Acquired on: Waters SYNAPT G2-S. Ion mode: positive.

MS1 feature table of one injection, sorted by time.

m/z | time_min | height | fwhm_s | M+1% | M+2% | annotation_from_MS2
129.015 | 0.55 | 1.2e4 | 17 | - | - |
164.921 | 0.61 | 3.8e4 | 17 | - | - |
100.076 | 0.61 | 2.8e3 | 20 | - | - |
138.055 | 0.69 | 8.1e5 | 22 | - | - |
114.066 | 0.69 | 1.7e5 | 22 | - | - |
212.103 | 0.75 | 2.0e4 | 17 | - | - |
144.102 | 0.75 | 2.0e4 | 20 | 8 | - |
156.077 | 0.75 | 7.9e3 | 17 | - | - |
110.060 | 0.75 | 7.1e3 | 12 | - | - |
124.087 | 0.75 | 5.1e3 | 17 | - | - |
218.988 | 0.75 | 4.5e3 | 20 | - | - |
110.071 | 0.75 | 4.1e3 | 17 | - | - |
187.058 | 0.75 | 4.0e3 | 25 | - | - |
314.085 | 0.75 | 3.3e3 | 12 | - | - |
152.071 | 0.75 | 2.3e3 | 29 | - | - |
231.099 | 0.75 | 2.0e3 | 20 | - | - |
236.998 | 0.83 | 1.4e4 | 20 | - | - |
153.066 | 0.83 | 1.1e4 | 12 | - | - |
267.059 | 0.83 | 7.8e3 | 12 | - | - |
217.155 | 0.83 | 5.1e3 | 15 | - | - |
142.939 | 0.83 | 2.7e3 | 12 | - | - |
112.051 | 0.83 | 2.6e3 | 20 | - | - |
144.066 | 0.83 | 2.4e3 | 15 | - | - |
160.097 | 0.83 | 2.4e3 | 15 | - | - |
226.069 | 0.83 | 2.0e3 | 17 | - | - |
215.016 | 0.89 | 8.5e4 | 17 | 7 | - |
204.123 | 0.89 | 6.7e4 | 12 | 9 | - |
367.149 | 0.89 | 2.4e4 | 15 | 19 | 4 |
166.072 | 0.89 | 1.5e4 | 12 | - | - |
181.072 | 0.89 | 1.4e4 | 12 | - | - |
142.086 | 0.89 | 1.0e4 | 17 | - | - |
137.046 | 0.89 | 5.5e3 | 20 | - | - |
124.076 | 0.89 | 4.1e3 | 20 | - | - |
185.103 | 0.89 | 3.6e3 | 15 | - | - |
150.078 | 0.89 | 3.0e3 | 17 | - | - |
247.107 | 0.89 | 2.8e3 | 20 | - | - |
132.987 | 0.89 | 2.5e3 | 17 | - | - |
112.039 | 0.89 | 2.4e3 | 20 | - | - |
269.074 | 0.89 | 2.0e3 | 20 | - | - |
229.155 | 0.95 | 1.9e5 | 28 | 11 | 1 |
393.982 | 0.95 | 1.3e4 | 15 | - | - |
201.956 | 0.95 | 1.0e4 | 15 | - | - |
423.008 | 0.95 | 7.4e3 | 15 | - | - |
153.041 | 0.95 | 5.3e3 | 15 | - | - |
130.050 | 0.95 | 4.1e3 | 25 | - | - |
121.040 | 0.95 | 2.3e3 | 15 | - | - |
186.022 | 0.95 | 2.1e3 | 15 | - | - |
139.003 | 1.03 | 1.2e4 | 16 | - | - |
290.160 | 1.03 | 1.2e4 | 28 | 16 | - |
262.128 | 1.03 | 9.2e3 | 20 | 12 | - |
220.119 | 1.03 | 8.0e3 | 23 | 9 | - |
199.108 | 1.03 | 7.2e3 | 16 | - | - |
184.058 | 1.03 | 4.2e3 | 16 | - | - |
215.139 | 1.03 | 4.0e3 | 20 | - | - |
202.119 | 1.03 | 3.8e3 | 16 | - | - |
181.097 | 1.03 | 2.9e3 | 20 | - | - |
157.013 | 1.03 | 2.6e3 | 16 | - | - |
184.108 | 1.03 | 2.6e3 | 20 | - | - |
230.186 | 1.03 | 2.4e3 | 20 | - | - |
230.139 | 1.03 | 2.1e3 | 16 | - | - |
160.108 | 1.09 | 1.8e4 | 16 | - | - |
344.058 | 1.09 | 1.3e4 | 16 | - | - |
122.097 | 1.09 | 7.9e3 | 16 | - | - |
136.076 | 1.09 | 7.2e3 | 16 | - | - |
247.129 | 1.09 | 5.9e3 | 20 | 13 | - |
118.086 | 1.09 | 5.8e3 | 53 | - | - |
248.149 | 1.09 | 4.9e3 | 23 | - | - |
127.039 | 1.09 | 4.2e3 | 28 | - | - |
116.107 | 1.09 | 4.1e3 | 16 | - | - |
325.053 | 1.09 | 4.0e3 | 25 | 18 | - |
119.049 | 1.09 | 3.7e3 | 16 | - | - |
182.081 | 1.09 | 3.7e3 | 33 | - | - |
123.044 | 1.09 | 3.6e3 | 16 | - | - |
165.055 | 1.09 | 3.5e3 | 20 | - | - |
180.102 | 1.09 | 3.1e3 | 16 | - | - |
235.119 | 1.09 | 3.1e3 | 23 | - | - |
147.044 | 1.09 | 3.0e3 | 23 | - | - |
241.155 | 1.16 | 2.6e4 | 28 | 14 | - |
262.038 | 1.16 | 1.1e4 | 16 | - | - |
284.019 | 1.16 | 7.1e3 | 13 | - | - |
204.064 | 1.16 | 3.4e3 | 16 | - | - |
367.063 | 1.16 | 3.2e3 | 25 | 25 | - |
171.088 | 1.16 | 3.0e3 | 16 | - | - |
198.074 | 1.16 | 2.8e3 | 12 | - | - |
306.001 | 1.16 | 2.8e3 | 12 | - | - |
231.084 | 1.16 | 2.6e3 | 16 | - | - |
119.016 | 1.16 | 2.3e3 | 13 | - | - |
268.970 | 1.16 | 2.2e3 | 16 | - | - |
185.067 | 1.22 | 5.2e3 | 13 | - | - |
245.161 | 1.22 | 3.3e3 | 16 | - | - |
185.092 | 1.22 | 2.3e3 | 20 | - | - |
136.931 | 1.22 | 2.2e3 | 53 | - | - |
136.040 | 1.30 | 1.7e4 | 15 | 18 | - |
156.138 | 1.30 | 3.6e3 | 15 | - | - |
169.133 | 1.30 | 3.6e3 | 15 | - | - |
129.055 | 1.30 | 3.0e3 | 15 | - | - |
300.107 | 1.30 | 2.8e3 | 12 | - | - |
153.066 | 1.36 | 1.4e5 | 16 | 7 | - |
174.124 | 1.36 | 7.8e4 | 20 | 8 | - |
173.079 | 1.36 | 1.9e4 | 12 | 9 | - |
326.087 | 1.36 | 6.2e3 | 12 | - | - |
104.071 | 1.36 | 2.1e3 | 16 | - | - |
182.067 | 1.42 | 8.3e3 | 12 | - | - |
218.081 | 1.42 | 5.4e3 | 12 | - | - |
184.060 | 1.42 | 4.6e3 | 15 | - | - |
181.050 | 1.42 | 2.7e3 | 12 | - | - |
148.039 | 1.42 | 2.1e3 | 32 | - | - |
120.081 | 1.49 | 2.2e4 | 16 | - | - |
343.063 | 1.49 | 2.1e4 | 16 | - | - |
276.144 | 1.49 | 1.3e4 | 16 | - | - |
257.113 | 1.49 | 9.0e3 | 12 | 14 | - |
166.050 | 1.49 | 6.7e3 | 16 | - | - |
239.100 | 1.49 | 4.6e3 | 16 | - | - |
145.050 | 1.49 | 3.8e3 | 20 | - | - |
167.032 | 1.49 | 2.8e3 | 16 | - | - |
365.045 | 1.49 | 2.6e3 | 36 | - | - |
154.050 | 1.55 | 2.4e4 | 16 | - | - |
260.149 | 1.55 | 2.3e4 | 16 | - | - |
218.139 | 1.55 | 2.0e4 | 16 | - | - |
203.082 | 1.55 | 1.5e4 | 16 | 14 | - |
175.087 | 1.55 | 6.9e3 | 16 | - | - |
130.065 | 1.55 | 4.4e3 | 16 | - | - |
139.050 | 1.55 | 4.3e3 | 16 | - | - |
157.076 | 1.55 | 3.5e3 | 25 | - | - |
158.060 | 1.55 | 3.0e3 | 16 | - | - |
251.136 | 1.55 | 2.2e3 | 13 | - | - |
155.056 | 1.63 | 1.1e4 | 12 | - | - |
125.024 | 1.63 | 9.9e3 | 16 | - | - |
126.030 | 1.63 | 3.7e3 | 12 | - | - |
167.056 | 1.69 | 1.7e5 | 17 | 7 | 1 | C6H7N4O2+
262.165 | 1.69 | 7.3e4 | 13 | - | - |
166.072 | 1.69 | 1.6e4 | 25 | - | - |
227.103 | 1.69 | 1.0e4 | 20 | - | - |
223.106 | 1.69 | 1.0e4 | 25 | - | - |
249.085 | 1.69 | 9.6e3 | 17 | - | - |
150.091 | 1.69 | 7.2e3 | 17 | - | - |
110.035 | 1.69 | 6.9e3 | 17 | - | - |
171.087 | 1.69 | 5.4e3 | 16 | - | - |
180.102 | 1.69 | 4.4e3 | 28 | - | - |
156.064 | 1.69 | 2.6e3 | 13 | - | - |
153.040 | 1.69 | 2.3e3 | 25 | - | - |
367.149 | 1.77 | 1.7e5 | 15 | - | - | C17H23N2O7+
242.100 | 1.77 | 5.2e4 | 17 | - | - |
231.084 | 1.77 | 3.5e4 | 15 | - | - |
340.102 | 1.77 | 2.2e4 | 20 | - | - |
181.097 | 1.77 | 8.9e3 | 20 | - | - |
118.086 | 1.77 | 8.7e3 | 15 | - | - |
303.095 | 1.77 | 7.9e3 | 25 | - | - |
195.112 | 1.77 | 6.0e3 | 29 | - | - |
178.123 | 1.77 | 5.7e3 | 24 | - | - |
230.081 | 1.77 | 5.6e3 | 23 | - | - |
291.095 | 1.77 | 4.7e3 | 20 | - | - |
217.105 | 1.77 | 4.5e3 | 44 | - | - |
204.065 | 1.77 | 3.0e3 | 28 | - | - |
325.052 | 1.77 | 2.8e3 | 12 | - | - |
138.091 | 1.77 | 2.4e3 | 28 | - | - |
169.097 | 1.77 | 2.3e3 | 33 | - | - |
290.159 | 1.83 | 6.7e4 | 25 | 14 | - |
120.081 | 1.83 | 4.4e4 | 17 | - | - |
256.118 | 1.83 | 3.6e4 | 17 | 13 | - |
185.103 | 1.83 | 2.6e4 | 12 | - | - |
182.079 | 1.83 | 2.2e4 | 12 | - | - |
166.086 | 1.83 | 1.1e4 | 29 | - | - |
184.097 | 1.83 | 1.1e4 | 17 | - | - |
221.092 | 1.83 | 9.7e3 | 17 | - | - |
311.073 | 1.83 | 9.6e3 | 25 | - | - |
164.107 | 1.83 | 8.3e3 | 12 | - | - |
170.080 | 1.83 | 7.4e3 | 12 | - | - |
288.123 | 1.83 | 7.0e3 | 28 | - | - |
235.080 | 1.83 | 6.1e3 | 12 | - | - |
253.069 | 1.83 | 5.3e3 | 25 | - | - |
164.071 | 1.83 | 4.9e3 | 49 | - | - |
135.043 | 1.83 | 4.2e3 | 20 | - | - |
178.086 | 1.83 | 4.1e3 | 29 | - | - |
196.097 | 1.83 | 4.0e3 | 25 | - | - |
197.044 | 1.83 | 3.8e3 | 12 | - | - |
236.091 | 1.83 | 3.5e3 | 62 | - | - |
137.071 | 1.83 | 3.2e3 | 12 | - | - |
222.113 | 1.83 | 3.1e3 | 25 | - | - |
224.091 | 1.83 | 3.0e3 | 44 | - | - |
272.124 | 1.83 | 2.9e3 | 15 | - | - |
126.055 | 1.83 | 2.3e3 | 15 | - | - |
125.071 | 1.83 | 2.2e3 | 12 | - | - |
244.062 | 1.83 | 2.1e3 | 28 | - | - |
214.106 | 1.83 | 2.0e3 | 17 | - | - |
197.067 | 1.89 | 2.1e5 | 12 | - | - |
302.159 | 1.89 | 7.3e4 | 20 | - | - |
207.111 | 1.89 | 5.5e4 | 16 | - | - |
126.092 | 1.89 | 1.9e4 | 20 | - | - |
248.094 | 1.89 | 1.8e4 | 16 | - | - |
274.165 | 1.89 | 1.6e4 | 16 | - | - |
152.107 | 1.89 | 1.5e4 | 20 | - | - |
206.044 | 1.89 | 1.3e4 | 12 | - | - |
171.064 | 1.89 | 1.2e4 | 20 | - | - |
237.123 | 1.89 | 1.0e4 | 12 | - | - |
255.134 | 1.89 | 9.4e3 | 16 | - | - |
279.134 | 1.89 | 8.7e3 | 25 | - | - |
240.123 | 1.89 | 7.5e3 | 16 | - | - |
192.102 | 1.89 | 7.1e3 | 16 | - | - |
238.107 | 1.89 | 6.7e3 | 20 | - | - |
209.128 | 1.89 | 6.4e3 | 17 | - | - |
269.149 | 1.89 | 6.0e3 | 16 | - | - |
229.118 | 1.89 | 6.0e3 | 29 | - | - |
183.077 | 1.89 | 5.7e3 | 25 | - | - |
219.113 | 1.89 | 5.6e3 | 12 | - | - |
194.117 | 1.89 | 5.6e3 | 20 | - | - |
107.049 | 1.89 | 4.5e3 | 16 | - | - |
254.101 | 1.89 | 4.1e3 | 45 | - | - |
116.071 | 1.89 | 3.9e3 | 45 | - | - |
208.097 | 1.89 | 3.5e3 | 33 | - | - |
218.081 | 1.89 | 3.4e3 | 24 | - | - |
178.051 | 1.89 | 3.2e3 | 17 | - | - |
234.076 | 1.89 | 2.9e3 | 20 | - | - |
206.117 | 1.89 | 2.8e3 | 20 | - | - |
216.102 | 1.89 | 2.2e3 | 33 | - | - |
181.072 | 1.97 | 4.8e5 | 17 | - | - |
188.071 | 1.97 | 4.4e5 | 17 | - | - |
146.060 | 1.97 | 1.9e5 | 17 | - | - | C9H8NO+
144.081 | 1.97 | 5.6e4 | 20 | - | - |
247.129 | 1.97 | 4.8e4 | 12 | - | - |
118.065 | 1.97 | 4.8e4 | 17 | - | - |
205.097 | 1.97 | 4.1e4 | 20 | - | - |
314.160 | 1.97 | 2.7e4 | 25 | - | - |
121.029 | 1.97 | 2.6e4 | 12 | - | - |
201.123 | 1.97 | 2.5e4 | 25 | - | - |
304.150 | 1.97 | 2.1e4 | 29 | - | - |
132.044 | 1.97 | 2.0e4 | 20 | - | - |
136.039 | 1.97 | 2.0e4 | 16 | - | - |
283.128 | 1.97 | 1.7e4 | 20 | - | - |
153.055 | 1.97 | 1.6e4 | 20 | - | - |
265.118 | 1.97 | 1.4e4 | 17 | - | - |
344.206 | 1.97 | 1.4e4 | 17 | - | - |
197.092 | 1.97 | 1.4e4 | 17 | - | - |
172.097 | 1.97 | 9.9e3 | 25 | - | - |
284.112 | 1.97 | 8.3e3 | 41 | - | - |
286.140 | 1.97 | 8.1e3 | 20 | - | - |
277.116 | 1.97 | 7.5e3 | 13 | - | - |
309.142 | 1.97 | 7.1e3 | 17 | - | - |
213.123 | 1.97 | 6.8e3 | 20 | - | - |
115.054 | 1.97 | 6.0e3 | 20 | - | - |
125.060 | 1.97 | 5.8e3 | 20 | - | - |
223.058 | 1.97 | 5.7e3 | 33 | - | - |
245.099 | 1.97 | 5.6e3 | 29 | - | - |
267.133 | 1.97 | 5.2e3 | 24 | - | - |
176.071 | 1.97 | 5.1e3 | 20 | - | - |
255.084 | 1.97 | 5.1e3 | 29 | - | - |
160.076 | 1.97 | 5.0e3 | 33 | - | - |
154.086 | 1.97 | 4.7e3 | 24 | - | - |
366.117 | 1.97 | 4.6e3 | 37 | - | - |
241.105 | 1.97 | 4.2e3 | 54 | - | - |
352.103 | 1.97 | 4.0e3 | 20 | - | - |
108.044 | 1.97 | 3.9e3 | 20 | - | - |
399.126 | 1.97 | 3.9e3 | 32 | - | - |
266.102 | 1.97 | 3.4e3 | 17 | - | - |
198.113 | 1.97 | 3.3e3 | 37 | - | - |
196.061 | 1.97 | 3.2e3 | 25 | - | - |
155.070 | 1.97 | 2.9e3 | 25 | - | - |
183.113 | 1.97 | 2.9e3 | 25 | - | - |
251.100 | 1.97 | 2.8e3 | 37 | - | - |
227.090 | 1.97 | 2.8e3 | 41 | - | - |
141.055 | 1.97 | 2.7e3 | 20 | - | - |
252.123 | 1.97 | 2.7e3 | 29 | - | - |
268.117 | 1.97 | 2.7e3 | 20 | - | - |
250.107 | 1.97 | 2.6e3 | 29 | - | - |
111.044 | 1.97 | 2.6e3 | 17 | - | - |
224.128 | 1.97 | 2.6e3 | 29 | - | - |
243.170 | 1.97 | 2.6e3 | 32 | - | - |
381.079 | 1.97 | 2.4e3 | 36 | - | - |
168.102 | 1.97 | 2.4e3 | 33 | - | - |
139.039 | 1.97 | 2.2e3 | 29 | - | - |
156.102 | 1.97 | 2.2e3 | 29 | - | - |
294.135 | 1.97 | 2.1e3 | 20 | - | - |
211.058 | 2.03 | 1.7e5 | 17 | - | - |
316.175 | 2.03 | 7.9e4 | 25 | - | - |
151.039 | 2.03 | 4.9e4 | 13 | - | - |
319.136 | 2.03 | 3.8e4 | 22 | - | - |
162.055 | 2.03 | 3.3e4 | 12 | - | - |
143.071 | 2.03 | 2.0e4 | 17 | - | - |
235.108 | 2.03 | 1.2e4 | 13 | - | - |
253.117 | 2.03 | 1.1e4 | 20 | - | - |
190.086 | 2.03 | 1.0e4 | 17 | - | - |
258.112 | 2.03 | 9.3e3 | 34 | - | - |
212.091 | 2.03 | 9.0e3 | 17 | - | - |
123.044 | 2.03 | 6.7e3 | 20 | - | - |
210.113 | 2.03 | 6.0e3 | 24 | - | - |
136.076 | 2.03 | 5.6e3 | 17 | - | - |
163.039 | 2.03 | 4.8e3 | 25 | - | - |
261.123 | 2.03 | 4.8e3 | 29 | - | - |
325.125 | 2.03 | 4.7e3 | 17 | - | - |
346.222 | 2.03 | 4.5e3 | 17 | - | - |
262.108 | 2.03 | 4.4e3 | 24 | - | - |
423.089 | 2.03 | 4.4e3 | 17 | - | - |
252.086 | 2.03 | 4.2e3 | 41 | - | - |
567.130 | 2.03 | 3.7e3 | 20 | - | - |
245.082 | 2.03 | 3.6e3 | 20 | - | - |
167.070 | 2.03 | 3.4e3 | 36 | - | - |
204.067 | 2.03 | 3.3e3 | 33 | - | - |
181.048 | 2.03 | 3.2e3 | 17 | - | - |
258.077 | 2.03 | 2.9e3 | 17 | - | - |
383.094 | 2.03 | 2.9e3 | 22 | - | - |
370.112 | 2.03 | 2.5e3 | 29 | - | - |
234.113 | 2.03 | 2.4e3 | 25 | - | - |
206.081 | 2.03 | 2.3e3 | 41 | - | - |
186.055 | 2.03 | 2.2e3 | 36 | - | - |
280.118 | 2.03 | 2.1e3 | 49 | - | - |
187.073 | 2.03 | 2.0e3 | 24 | - | - |
338.086 | 2.11 | 4.6e4 | 25 | - | - |
295.127 | 2.11 | 1.4e4 | 20 | - | - |
193.049 | 2.11 | 7.2e3 | 25 | - | - |
391.157 | 2.11 | 7.0e3 | 13 | - | - |
273.093 | 2.11 | 6.7e3 | 32 | - | - |
272.093 | 2.11 | 6.4e3 | 20 | - | - |
195.064 | 2.11 | 5.6e3 | 29 | - | - |
185.081 | 2.11 | 5.0e3 | 13 | - | - |
409.109 | 2.11 | 4.8e3 | 17 | - | - |
180.065 | 2.11 | 4.7e3 | 45 | - | - |
167.082 | 2.11 | 4.5e3 | 29 | - | - |
194.081 | 2.11 | 4.4e3 | 29 | - | - |
197.080 | 2.11 | 4.1e3 | 41 | - | - |
147.044 | 2.11 | 4.0e3 | 17 | - | - |
151.076 | 2.11 | 3.6e3 | 41 | - | - |
191.106 | 2.11 | 3.4e3 | 17 | - | - |
425.141 | 2.11 | 3.3e3 | 37 | 40 | - |
327.140 | 2.11 | 3.1e3 | 13 | - | - |
278.103 | 2.11 | 3.0e3 | 22 | - | - |
205.048 | 2.11 | 2.9e3 | 25 | - | - |
328.175 | 2.11 | 2.9e3 | 17 | - | - |
225.074 | 2.11 | 2.8e3 | 57 | - | - |
122.026 | 2.11 | 2.6e3 | 29 | - | - |
133.086 | 2.11 | 2.6e3 | 34 | - | - |
452.155 | 2.11 | 2.6e3 | 29 | - | - |
231.113 | 2.11 | 2.3e3 | 29 | - | - |
306.134 | 2.11 | 2.2e3 | 37 | - | - |
193.086 | 2.11 | 2.0e3 | 29 | - | - |
177.055 | 2.17 | 4.4e4 | 17 | 11 | - |
197.128 | 2.17 | 3.0e4 | 13 | - | - |
393.078 | 2.17 | 2.5e4 | 24 | - | - |
192.065 | 2.17 | 1.6e4 | 17 | - | - |
149.059 | 2.17 | 6.8e3 | 20 | - | - |
179.070 | 2.17 | 6.4e3 | 20 | - | - |
360.201 | 2.17 | 6.0e3 | 20 | - | - |
199.021 | 2.17 | 5.4e3 | 46 | - | - |
165.054 | 2.17 | 5.1e3 | 36 | - | - |
379.099 | 2.17 | 4.2e3 | 17 | - | - |
232.097 | 2.17 | 4.0e3 | 36 | - | - |
189.053 | 2.17 | 2.7e3 | 16 | - | - |
407.093 | 2.17 | 2.6e3 | 25 | - | - |
117.033 | 2.17 | 2.4e3 | 24 | - | - |
330.191 | 2.25 | 2.6e5 | 16 | - | - |
266.139 | 2.25 | 1.1e5 | 24 | - | - |
243.134 | 2.25 | 9.1e4 | 25 | - | - |
395.094 | 2.25 | 3.6e4 | 20 | - | - |
263.102 | 2.25 | 2.1e4 | 34 | - | - |
229.105 | 2.25 | 1.7e4 | 16 | - | - |
219.063 | 2.25 | 1.5e4 | 20 | - | - |
401.141 | 2.25 | 1.2e4 | 16 | - | - |
207.065 | 2.25 | 1.1e4 | 29 | - | - |
134.060 | 2.25 | 9.4e3 | 32 | - | - |
145.029 | 2.25 | 9.2e3 | 16 | - | - |
276.125 | 2.25 | 8.4e3 | 20 | - | - |
137.060 | 2.25 | 8.3e3 | 37 | - | - |
158.060 | 2.25 | 5.8e3 | 41 | - | - |
181.086 | 2.25 | 5.0e3 | 20 | - | - |
220.061 | 2.25 | 4.7e3 | 54 | - | - |
237.074 | 2.25 | 4.2e3 | 69 | - | - |
163.075 | 2.25 | 4.0e3 | 20 | - | - |
253.107 | 2.25 | 3.8e3 | 29 | - | - |
423.126 | 2.25 | 3.1e3 | 34 | - | - |
320.115 | 2.25 | 3.0e3 | 29 | - | - |
235.059 | 2.25 | 2.9e3 | 37 | - | - |
135.081 | 2.25 | 2.7e3 | 20 | - | - |
311.145 | 2.25 | 2.7e3 | 25 | - | - |
279.087 | 2.25 | 2.6e3 | 61 | - | - |
318.134 | 2.25 | 2.3e3 | 12 | - | - |
344.116 | 2.25 | 2.2e3 | 20 | - | - |
411.126 | 2.25 | 2.1e3 | 34 | - | - |
130.050 | 2.31 | 1.7e6 | 12 | 4 | - |
265.117 | 2.31 | 1.1e6 | 12 | - | - |
248.092 | 2.31 | 3.2e5 | 12 | - | - |
136.076 | 2.31 | 2.3e5 | 17 | - | - |
129.066 | 2.31 | 2.1e5 | 12 | - | - |
247.108 | 2.31 | 1.8e5 | 20 | - | - |
147.077 | 2.31 | 1.1e5 | 17 | - | - |
219.113 | 2.31 | 5.1e4 | 17 | - | - |
220.097 | 2.31 | 3.6e4 | 12 | - | - |
267.122 | 2.31 | 1.5e4 | 20 | - | - |
300.180 | 2.31 | 1.4e4 | 32 | - | - |
202.086 | 2.31 | 7.1e3 | 34 | - | - |
118.065 | 2.37 | 5.2e4 | 12 | - | - |
105.034 | 2.37 | 3.9e4 | 12 | - | - |
226.108 | 2.37 | 3.0e4 | 17 | - | - |
283.115 | 2.37 | 3.0e4 | 16 | - | - |
225.124 | 2.37 | 1.1e4 | 12 | - | - |
237.123 | 2.37 | 7.1e3 | 20 | - | - |
262.107 | 2.37 | 5.1e3 | 20 | - | - |
353.084 | 2.37 | 4.7e3 | 25 | - | - |
199.096 | 2.37 | 3.5e3 | 46 | - | - |
309.131 | 2.37 | 2.8e3 | 37 | - | - |
263.090 | 2.37 | 2.6e3 | 37 | - | - |
326.196 | 2.45 | 1.6e4 | 17 | - | - |
